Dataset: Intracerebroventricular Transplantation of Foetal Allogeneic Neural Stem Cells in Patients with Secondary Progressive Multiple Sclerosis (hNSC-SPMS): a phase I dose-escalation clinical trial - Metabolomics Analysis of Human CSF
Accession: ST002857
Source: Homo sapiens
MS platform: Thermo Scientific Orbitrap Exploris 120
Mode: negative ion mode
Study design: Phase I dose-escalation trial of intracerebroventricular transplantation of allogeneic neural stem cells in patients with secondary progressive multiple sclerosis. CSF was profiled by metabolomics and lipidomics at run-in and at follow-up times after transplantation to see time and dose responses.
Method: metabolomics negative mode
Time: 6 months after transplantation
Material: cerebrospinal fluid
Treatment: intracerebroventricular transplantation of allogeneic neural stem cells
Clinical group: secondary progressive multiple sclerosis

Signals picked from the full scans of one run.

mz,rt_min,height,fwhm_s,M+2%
446.139,3.09,1.1e5,2,-
870.165,3.09,9.6e4,3,-
255.088,3.09,7.8e4,3,-
371.138,3.09,6.8e4,2,-
598.099,3.09,6.0e4,2,-
306.201,3.09,5.9e4,2,-
745.118,3.09,1.8e5,2,-
804.576,3.09,1.1e5,5,-
103.040,3.09,1.0e5,10,-
535.403,3.09,9.8e4,3,-
375.025,3.09,8.7e4,4,-
115.040,3.09,8.1e4,7,-
645.130,3.09,8.0e4,11,-
214.859,3.09,7.1e4,6,-
367.215,3.09,6.9e4,5,-
702.597,3.09,6.5e4,3,-
857.093,3.10,9.6e5,2,97
781.094,3.10,1.1e5,1,91
227.202,3.10,7.6e4,5,-
359.047,3.10,5.8e4,1,-
731.067,3.10,1.2e6,2,50
821.117,3.10,6.0e5,2,51
884.112,3.10,1.9e5,2,52
425.185,3.10,1.1e5,5,-
285.083,3.10,1.1e5,12,-
465.307,3.10,9.9e4,5,-
163.040,3.10,9.0e4,4,-
421.095,3.10,8.2e4,2,-
366.269,3.11,7.2e5,11,-
305.197,3.11,4.5e5,5,-
385.118,3.11,4.4e5,3,-
445.139,3.11,4.4e5,3,-
371.066,3.11,3.6e5,2,-
519.391,3.11,3.0e5,12,-
523.133,3.11,2.0e5,5,-
473.385,3.11,1.9e5,5,-
241.039,3.11,1.6e5,2,-
180.034,3.11,1.4e5,11,-
505.051,3.11,1.1e5,5,-
611.384,3.11,1.1e5,4,-
447.136,3.11,7.8e4,2,-
872.165,3.11,6.7e4,3,-
463.096,3.11,6.7e4,1,-
357.014,3.11,6.7e4,4,-
537.383,3.11,6.3e4,10,-
143.071,3.11,6.1e4,5,-
445.085,3.11,1.1e6,2,18
299.026,3.11,7.5e5,2,-
224.028,3.11,7.4e5,4,-
534.409,3.11,5.8e5,4,-
533.352,3.11,2.4e5,1,-
392.309,3.11,1.9e5,5,-
300.026,3.11,1.5e5,2,-
505.106,3.11,1.3e5,2,-
366.222,3.11,1.2e5,2,-
701.594,3.11,1.2e5,4,-
467.315,3.11,1.1e5,2,-
301.023,3.11,1.0e5,2,-
392.317,3.11,1.0e5,5,-
481.061,3.11,8.2e4,1,-
830.592,3.11,8.0e4,6,-
279.164,3.11,7.8e4,14,-
241.217,3.11,7.6e4,4,-
569.329,3.11,7.3e4,8,-
594.375,3.11,6.6e4,4,-
669.299,3.11,6.5e4,3,-
307.195,3.11,6.2e4,5,-
448.064,3.11,6.1e4,3,-
477.343,3.11,5.9e4,1,-
877.508,3.11,5.9e4,9,-
374.044,3.12,4.0e5,2,-
491.359,3.12,2.3e5,1,-
375.042,3.12,2.2e5,2,-
869.164,3.12,1.2e5,6,-
465.073,3.12,1.1e5,1,-
291.200,3.12,7.2e4,14,-
551.130,3.12,7.2e5,2,22
614.125,3.12,6.9e5,2,29
521.101,3.12,2.6e5,2,-
389.040,3.12,2.2e5,2,-
512.362,3.12,1.8e5,12,-
519.104,3.12,1.7e5,2,-
93.021,3.12,1.1e5,1,-
100.934,3.12,1.1e5,14,-
767.043,3.12,9.2e4,1,-
115.004,3.12,8.1e4,4,-
507.085,3.12,7.5e4,1,-
159.066,3.12,7.4e4,2,-
329.288,3.12,7.0e4,9,-
317.001,3.12,6.5e4,1,-
119.947,3.12,6.2e4,10,-
78.919,3.13,4.3e5,6,-
277.051,3.13,1.6e5,7,-
873.143,3.13,1.1e5,2,-
769.041,3.13,9.2e4,1,-
315.082,3.13,9.2e4,3,-
169.834,3.13,7.1e4,7,-
313.165,3.13,6.6e4,11,-
140.986,3.13,6.5e4,5,-
449.061,3.13,5.9e4,5,-
595.102,3.13,9.7e5,2,29
337.236,3.13,4.8e5,2,-
343.171,3.13,1.9e5,9,-
536.381,3.13,1.8e5,7,-
393.296,3.13,1.1e5,4,-
871.144,3.13,9.4e4,2,-
485.271,3.13,8.4e4,10,-
799.069,3.13,7.7e4,2,-
631.078,3.14,9.9e5,2,59
417.341,3.14,6.4e5,5,-
341.174,3.14,5.9e5,9,-
729.625,3.14,4.8e5,2,18
275.054,3.14,4.0e5,10,-
495.318,3.14,2.7e5,2,-
658.097,3.14,2.1e5,2,-
161.914,3.14,1.9e5,10,-
533.455,3.14,1.9e5,2,-
561.438,3.14,1.8e5,2,-
313.192,3.14,1.8e5,2,-
419.152,3.14,1.8e5,4,-
311.296,3.14,1.7e5,4,-
717.356,3.14,1.5e5,2,-
659.098,3.14,1.4e5,2,-
132.900,3.14,1.4e5,3,-
159.942,3.14,1.4e5,7,-
613.560,3.14,1.3e5,2,-
323.220,3.14,1.0e5,2,-
721.128,3.14,9.6e4,2,-
395.151,3.14,9.0e4,2,-
160.943,3.14,8.3e4,4,-
525.112,3.14,7.5e4,10,-
723.126,3.14,7.2e4,4,-
815.139,3.14,6.6e4,2,-
276.054,3.14,6.5e4,2,-
785.071,3.14,6.5e4,2,-
155.866,3.14,5.9e4,6,-
126.905,3.14,6.7e5,15,-
511.473,3.14,5.4e5,1,-
99.926,3.14,2.7e5,6,-
301.238,3.14,1.9e5,2,-
291.210,3.14,1.1e5,2,-
130.957,3.14,7.2e4,11,-
808.605,3.14,6.0e4,1,-
93.021,3.14,1.2e5,3,-
146.035,3.14,8.2e4,14,-
94.925,3.14,7.6e4,5,-
121.030,3.14,6.8e4,10,-
159.939,3.15,6.0e5,17,-
927.340,3.15,2.7e5,1,49
882.083,3.15,1.2e5,1,-
881.083,3.15,1.0e5,2,-
792.376,3.15,9.7e4,2,-
110.976,3.15,6.8e4,10,-
917.060,3.15,6.1e4,4,-
734.096,3.15,9.7e5,1,34
789.035,3.15,4.5e5,2,61
792.034,3.15,1.5e5,2,-
783.074,3.15,6.4e4,3,-
784.074,3.15,6.2e4,2,-
158.871,3.15,6.1e4,2,-
731.121,3.16,9.1e5,1,43
717.105,3.16,3.5e5,1,41
368.266,3.16,2.7e5,10,-
582.141,3.16,1.8e5,3,-
116.972,3.16,1.3e5,11,-
316.075,3.16,8.4e4,5,-
160.937,3.16,1.3e5,2,-
954.124,3.16,1.1e5,3,-
222.125,3.16,9.3e4,2,-
141.017,3.17,9.5e5,8,-
129.056,3.17,1.1e5,9,-
583.138,3.17,9.0e4,6,-
207.106,3.17,8.1e4,2,-
595.156,3.18,1.1e6,3,30
365.218,3.18,6.3e5,11,-
581.140,3.18,3.8e5,4,-
598.131,3.18,3.5e5,4,27
524.112,3.18,2.1e5,11,-
956.151,3.18,1.8e5,3,58
153.869,3.18,7.3e4,8,-
372.294,3.18,5.9e4,3,-
445.085,3.18,1.0e6,4,18
893.156,3.18,7.4e5,3,-
929.133,3.18,7.0e5,3,98
894.157,3.18,6.8e5,3,48
575.105,3.18,3.0e5,4,-
201.957,3.18,1.5e5,5,-
337.311,3.18,1.2e5,2,-
755.641,3.18,7.5e4,2,-
377.236,3.18,1.5e5,2,-
808.114,3.18,9.6e4,2,-
517.152,3.18,7.1e4,3,-
241.039,3.18,7.0e4,3,-
745.118,3.19,4.0e5,2,45
611.544,3.19,3.6e5,2,-
781.095,3.19,3.2e5,2,72
655.069,3.19,1.8e5,2,45
596.102,3.19,1.5e5,2,-
875.144,3.19,5.9e4,4,-
149.061,3.19,7.9e4,13,-
306.201,3.19,6.3e4,6,-
363.252,3.20,8.1e4,2,-
373.045,3.20,7.3e5,5,-
631.078,3.20,6.9e5,2,67
655.123,3.20,4.5e5,1,31
375.042,3.20,1.3e5,4,-
872.145,3.20,8.1e4,3,-
202.970,3.20,5.9e4,2,-
248.582,3.21,1.2e5,8,-
641.107,3.21,1.0e5,2,-
806.105,3.21,7.9e4,4,-
659.098,3.21,6.7e4,2,-
857.093,3.21,3.3e5,2,97
821.117,3.21,1.9e5,2,-
873.143,3.21,1.1e5,2,-
817.158,3.21,8.5e4,4,-
824.115,3.21,7.6e4,2,-
685.115,3.22,2.6e5,3,39
157.123,3.22,6.9e4,12,-
374.044,3.22,1.7e5,4,-
594.375,3.22,7.7e4,7,-
136.892,3.23,1.1e6,4,-
511.358,3.23,6.4e5,11,-
135.895,3.23,4.2e5,2,-
132.900,3.23,2.4e5,1,-
533.352,3.23,2.0e5,6,-
677.550,3.23,1.9e5,2,36
137.892,3.23,1.2e5,2,-
441.263,3.23,1.2e5,3,-
617.482,3.23,1.0e5,6,-
669.298,3.23,7.5e4,2,-
126.965,3.23,6.5e5,7,-
99.926,3.23,2.4e5,3,-
443.242,3.23,1.5e5,3,-
587.339,3.23,3.7e5,2,36
639.557,3.23,2.5e5,1,-
794.547,3.23,1.3e5,6,-
126.936,3.23,9.4e4,21,-
583.256,3.23,8.9e4,1,-
525.076,3.24,8.1e5,2,-
400.307,3.24,7.0e5,2,-
377.004,3.24,5.9e5,2,21
657.138,3.24,5.8e5,2,26
509.064,3.24,3.7e5,2,-
613.541,3.24,2.8e5,2,-
731.121,3.24,2.4e5,2,-
653.459,3.24,1.3e5,2,-
641.573,3.24,1.3e5,2,-
118.016,3.24,1.1e5,14,-
304.964,3.24,9.8e4,1,-
655.457,3.24,7.6e4,1,-
729.069,3.24,1.0e6,2,100
567.088,3.24,2.8e5,2,30
717.106,3.24,2.3e5,2,-
539.093,3.24,1.7e5,2,-
429.213,3.24,1.5e5,2,-
725.126,3.24,1.3e5,1,-
701.165,3.24,1.0e5,2,-
947.142,3.24,6.3e4,4,-
696.149,3.24,6.3e4,1,-
789.035,3.25,5.4e5,2,58
284.268,3.25,8.1e4,5,-
158.912,3.25,8.1e4,4,-
78.919,3.25,4.3e5,4,-
670.120,3.25,1.7e5,2,-
168.989,3.25,8.0e4,10,-
733.118,3.25,7.5e4,1,-
136.863,3.26,2.0e5,8,-
160.937,3.26,1.9e5,6,-
161.046,3.26,1.5e5,4,-
705.097,3.26,1.3e5,2,-
820.563,3.26,1.1e5,4,-
876.506,3.26,1.1e5,8,-
119.933,3.26,8.2e4,13,-
681.221,3.26,7.1e4,1,-
953.124,3.26,6.8e4,1,-
190.885,3.26,6.3e4,12,-
138.860,3.26,6.2e4,6,-
78.919,3.27,4.9e5,9,-
217.854,3.27,1.5e5,7,-
366.222,3.27,7.3e4,2,-
857.093,3.27,6.3e5,2,90
821.116,3.27,2.3e5,2,-
823.115,3.27,1.0e5,4,-
884.112,3.27,7.3e4,2,-
885.112,3.27,6.9e4,2,-
147.019,3.27,6.3e4,4,-
126.905,3.28,6.4e5,2,-
92.021,3.28,2.6e5,1,-
74.990,3.28,2.5e5,2,-
802.109,3.28,3.3e5,4,-
587.340,3.29,1.7e5,1,-
765.175,3.29,1.3e5,1,-
956.151,3.29,4.5e5,3,-
641.107,3.29,3.7e5,2,-
359.084,3.29,2.6e5,2,-
277.051,3.29,2.4e5,2,-
135.971,3.29,2.3e5,4,-
807.103,3.29,2.3e5,1,-
74.991,3.30,1.1e6,2,-
803.106,3.30,9.7e5,4,46
118.933,3.30,6.9e5,27,-
639.128,3.30,5.2e5,3,44
957.152,3.30,4.8e5,2,46
669.175,3.30,4.6e5,2,-
150.009,3.30,4.0e5,3,-
299.026,3.30,3.9e5,2,-
299.099,3.30,3.9e5,2,-
93.001,3.30,3.7e5,2,-
160.937,3.30,3.1e5,3,-
136.863,3.30,2.6e5,3,-
652.159,3.30,2.5e5,2,-
876.145,3.30,1.5e5,3,-
636.128,3.30,1.5e5,2,-
301.041,3.30,1.0e5,2,-
167.837,3.30,9.3e4,5,-
134.047,3.30,8.9e4,2,-
387.097,3.30,1.2e6,2,-
275.054,3.30,7.2e5,2,-
669.121,3.30,6.8e5,3,-
670.176,3.30,3.6e5,2,-
316.057,3.30,3.2e5,1,-
579.070,3.30,3.1e5,3,-
161.914,3.30,2.0e5,5,-
844.607,3.30,1.6e5,2,-
243.053,3.30,1.6e5,2,-
160.911,3.30,1.5e5,3,-
226.025,3.30,1.4e5,2,-
419.151,3.31,2.1e5,4,-
365.164,3.31,1.4e5,2,-
795.147,3.31,7.6e5,2,71
801.108,3.31,5.1e5,1,-
726.144,3.31,3.8e5,3,-
300.044,3.31,3.6e5,2,-
99.926,3.31,3.2e5,8,-
735.144,3.31,2.2e5,2,-
751.164,3.31,2.1e5,4,-
597.082,3.31,1.7e5,1,-
301.006,3.32,6.8e5,2,-
156.945,3.32,4.5e5,4,-
685.115,3.32,3.5e5,2,-
523.062,3.32,3.1e5,2,-
433.067,3.32,3.1e5,1,-
822.166,3.32,1.7e5,3,-
667.141,3.32,1.7e5,2,-
669.138,3.32,1.2e5,2,-
519.104,3.32,3.8e5,2,-
508.104,3.32,1.9e5,2,-
448.065,3.32,1.4e5,2,-
449.078,3.32,8.6e5,2,-
491.090,3.32,4.2e5,2,-
463.096,3.32,3.7e5,2,-
132.868,3.33,7.5e5,6,-
216.854,3.33,6.7e5,26,-
507.103,3.33,4.4e5,2,-
365.246,3.33,2.2e5,3,-
82.954,3.33,1.3e5,20,-
103.004,3.33,1.0e5,5,-
876.507,3.33,9.8e4,2,-
365.265,3.34,1.1e6,2,37
595.102,3.34,1.0e6,1,27
497.093,3.34,1.0e6,3,-
824.145,3.34,4.9e5,1,61
135.895,3.34,3.6e5,4,-
269.249,3.34,3.4e5,4,-
658.097,3.34,3.1e5,1,-
677.550,3.34,3.1e5,4,-
341.174,3.34,2.2e5,1,-
794.547,3.34,1.9e5,2,-
137.892,3.34,1.8e5,1,-
136.863,3.34,1.8e5,1,-
879.086,3.34,1.5e5,1,-
277.051,3.34,1.4e5,1,-
441.263,3.34,1.3e5,4,-
536.381,3.34,1.3e5,3,-
881.084,3.34,1.2e5,1,-
129.056,3.34,9.6e4,5,-
277.184,3.34,9.2e4,15,-
902.522,3.34,8.9e4,4,-
641.108,3.34,8.5e4,1,-
133.992,3.34,8.1e4,2,-
587.339,3.34,4.5e5,4,-
569.329,3.34,1.6e5,2,-
642.107,3.34,1.1e5,1,-
524.112,3.34,1.0e5,2,-
136.893,3.34,8.1e4,1,-
172.958,3.34,7.9e4,4,-
627.557,3.35,2.6e5,2,-
519.391,3.35,2.5e5,5,-
593.373,3.35,1.9e5,4,-
701.594,3.35,1.8e5,3,-
585.511,3.35,7.8e4,2,-
313.165,3.35,6.6e4,4,-
266.151,3.35,6.2e4,2,-
534.409,3.36,4.6e5,5,-
613.541,3.36,4.6e5,2,-
93.021,3.36,1.4e5,4,-
474.388,3.36,1.2e5,3,-
253.217,3.36,1.1e5,4,-
611.526,3.36,1.1e5,2,-
